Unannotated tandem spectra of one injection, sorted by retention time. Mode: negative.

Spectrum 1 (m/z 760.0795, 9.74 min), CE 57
>25%: 78.9590	540.0539. 5-25%: 134.0471	158.9255	96.9697	328.0454.

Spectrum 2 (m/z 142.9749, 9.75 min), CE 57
>25%: 88.1349	81.7082	50.6899.

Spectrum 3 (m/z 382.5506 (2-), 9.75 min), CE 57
>25%: 78.9590	134.0477. 5-25%: 315.0233	686.1510	448.6252	114.8633	134.0572	58.0266	105.0137. <5%: 66.9919.

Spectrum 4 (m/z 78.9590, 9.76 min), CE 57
>25%: 78.9590. <5%: 62.9641.

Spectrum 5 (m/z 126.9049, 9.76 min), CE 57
>25%: 126.9049. <5%: 126.8765	126.9278.

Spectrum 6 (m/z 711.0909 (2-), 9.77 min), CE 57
>25%: 540.0544	134.0471. 5-25%: 158.9250	328.0443	272.9564	539.9650	978.1887	541.0582. <5%: 179.4086	118.4095	1019.5994	836.4459.

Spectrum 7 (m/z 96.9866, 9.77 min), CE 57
>25%: 78.9590.

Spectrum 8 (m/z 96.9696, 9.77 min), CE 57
>25%: 78.9590. 5-25%: 96.9696.

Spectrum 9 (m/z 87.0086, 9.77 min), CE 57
>25%: 87.0086	56.8834.

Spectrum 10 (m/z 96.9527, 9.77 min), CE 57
>25%: 78.9590.

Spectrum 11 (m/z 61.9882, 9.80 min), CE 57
>25%: 61.9882.

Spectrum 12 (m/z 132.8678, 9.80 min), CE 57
>25%: 132.8678	115.0036. 5-25%: 71.0138	72.9932	89.0244.

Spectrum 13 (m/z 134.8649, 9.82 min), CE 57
>25%: 134.8653. <5%: 70.3986.

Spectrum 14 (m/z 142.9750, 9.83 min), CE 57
>25%: 51.2377	78.8854	84.5632	127.0224	67.0037	70.3808.

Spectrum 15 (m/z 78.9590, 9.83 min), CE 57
>25%: 78.9590. <5%: 62.9640.

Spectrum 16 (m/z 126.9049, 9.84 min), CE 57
>25%: 126.9049. <5%: 126.9324	126.8823.

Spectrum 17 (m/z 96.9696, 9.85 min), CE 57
>25%: 78.9590. 5-25%: 96.9696.

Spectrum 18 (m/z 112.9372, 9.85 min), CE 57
>25%: 112.9372	68.9958	79.9574. <5%: 63.9621.

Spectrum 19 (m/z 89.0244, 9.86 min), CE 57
>25%: 89.0244.

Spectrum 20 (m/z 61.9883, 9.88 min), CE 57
>25%: 61.9882.

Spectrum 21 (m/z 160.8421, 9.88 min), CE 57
>25%: 109.2666	82.1875	121.7759.

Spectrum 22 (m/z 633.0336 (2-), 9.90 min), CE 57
>25%: 606.0734	659.9953	158.9252	456.9156	230.8562. 5-25%: 474.9259	607.0785	633.0366	413.9065	272.8663	111.0200	272.9559	488.9049	255.8509	96.9700	248.8644	660.9995	282.0392.

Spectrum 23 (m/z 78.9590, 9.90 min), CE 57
>25%: 78.9590. <5%: 62.9641.

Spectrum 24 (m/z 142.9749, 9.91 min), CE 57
>25%: 83.2192	122.0796	62.2317	55.6287	103.1126.

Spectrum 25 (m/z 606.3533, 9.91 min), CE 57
>25%: 78.9590. 5-25%: 158.9253	96.9696	384.9845	282.0385	111.0199.

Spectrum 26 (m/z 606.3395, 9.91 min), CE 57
>25%: 78.9590. 5-25%: 158.9252	384.9842	96.9696	282.0383. <5%: 362.0046	402.9950.

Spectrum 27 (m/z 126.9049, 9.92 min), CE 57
>25%: 126.9049. <5%: 126.8821	126.9330.

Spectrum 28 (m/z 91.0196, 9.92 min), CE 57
>25%: 83.9949	70.0902	63.9921.

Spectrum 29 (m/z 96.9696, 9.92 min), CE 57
>25%: 78.9590. 5-25%: 96.9696.

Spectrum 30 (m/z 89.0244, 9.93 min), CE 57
>25%: 89.0243.

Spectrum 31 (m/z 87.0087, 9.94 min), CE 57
>25%: 87.0091	81.6121.

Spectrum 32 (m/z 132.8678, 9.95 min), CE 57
>25%: 132.8678	115.0038. 5-25%: 71.0138. <5%: 72.9932.

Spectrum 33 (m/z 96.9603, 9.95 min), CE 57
>25%: 78.9590. 5-25%: 96.9602.

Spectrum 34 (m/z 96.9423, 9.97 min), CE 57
>25%: 78.9591	79.9574.

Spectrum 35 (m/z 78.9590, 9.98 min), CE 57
>25%: 78.9590. <5%: 62.9640.

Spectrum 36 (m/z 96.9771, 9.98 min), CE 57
>25%: 78.9590	79.9573.

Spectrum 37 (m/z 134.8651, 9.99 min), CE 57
>25%: 134.8653. <5%: 118.4364	51.4708	92.9148	93.5790.

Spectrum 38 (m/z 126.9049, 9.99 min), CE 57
>25%: 126.9049. <5%: 126.9272	126.8782	126.9352.

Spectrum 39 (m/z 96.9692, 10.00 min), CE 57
>25%: 78.9590	79.9573.

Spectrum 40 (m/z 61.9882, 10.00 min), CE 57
>25%: 61.9882.

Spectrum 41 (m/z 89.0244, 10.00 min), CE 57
>25%: 89.0244. 5-25%: 76.9389.

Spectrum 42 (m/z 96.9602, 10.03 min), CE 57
>25%: 78.9590	96.9602. 5-25%: 79.9574.

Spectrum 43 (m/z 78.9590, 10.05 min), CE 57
>25%: 78.9590.

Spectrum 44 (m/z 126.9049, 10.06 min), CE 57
>25%: 126.9050. <5%: 104.9201	87.1044	79.8748	72.8767.

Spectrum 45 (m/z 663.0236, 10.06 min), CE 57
>25%: 78.9589	565.0488	96.9696. 5-25%: 598.8705	243.1933	72.9214	450.7216.

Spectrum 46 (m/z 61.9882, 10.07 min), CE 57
>25%: 61.9883.

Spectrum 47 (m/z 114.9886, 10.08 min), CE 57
>25%: 102.9886. 5-25%: 80.4575	65.6228	50.1272	94.3015.

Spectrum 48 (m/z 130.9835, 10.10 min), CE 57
>25%: 102.9886	93.5876	104.9198	87.7987.

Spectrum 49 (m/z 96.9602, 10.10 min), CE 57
>25%: 78.9590. 5-25%: 96.9602.

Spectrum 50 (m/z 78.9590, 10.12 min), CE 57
>25%: 78.9590. <5%: 62.9642.

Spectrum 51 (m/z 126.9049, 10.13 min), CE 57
>25%: 126.9049. <5%: 83.9949.

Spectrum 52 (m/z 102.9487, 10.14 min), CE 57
>25%: 87.9254	58.9101	83.9942	75.2350	59.7806	92.7163	50.2691	67.8552.

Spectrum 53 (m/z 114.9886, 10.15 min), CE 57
>25%: 102.9886. 5-25%: 63.0749	71.4976.

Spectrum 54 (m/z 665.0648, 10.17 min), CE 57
>25%: 665.0634	359.9966	230.9523. 5-25%: 262.9427	663.5205	198.0327	83.9968	89.8812	247.2694	318.1017.

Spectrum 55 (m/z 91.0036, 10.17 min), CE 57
>25%: 69.9480.

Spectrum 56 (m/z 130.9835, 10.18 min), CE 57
>25%: 102.9889	99.9626	128.9189	88.8270	78.2468	62.5593.

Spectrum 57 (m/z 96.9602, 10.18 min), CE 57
>25%: 78.9590.

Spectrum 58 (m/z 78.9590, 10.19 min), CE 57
>25%: 78.9590. <5%: 62.9639.

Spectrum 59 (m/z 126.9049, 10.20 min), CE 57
>25%: 126.9049. <5%: 74.9432	99.9806.

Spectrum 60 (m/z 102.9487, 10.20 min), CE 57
>25%: 87.9250	75.5728	63.1355	91.9945	71.2923.

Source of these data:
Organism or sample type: Homo sapiens
Acquired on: Thermo Q Exactive HF hybrid Orbitrap
Study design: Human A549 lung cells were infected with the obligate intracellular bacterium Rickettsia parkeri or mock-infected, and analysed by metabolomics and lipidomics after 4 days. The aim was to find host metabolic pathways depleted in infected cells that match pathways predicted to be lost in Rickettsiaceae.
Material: A549 cells
Time: 4 days
Treatment: mock infection (DMEM only)
Strain: A549
This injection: genotype: Human
Project: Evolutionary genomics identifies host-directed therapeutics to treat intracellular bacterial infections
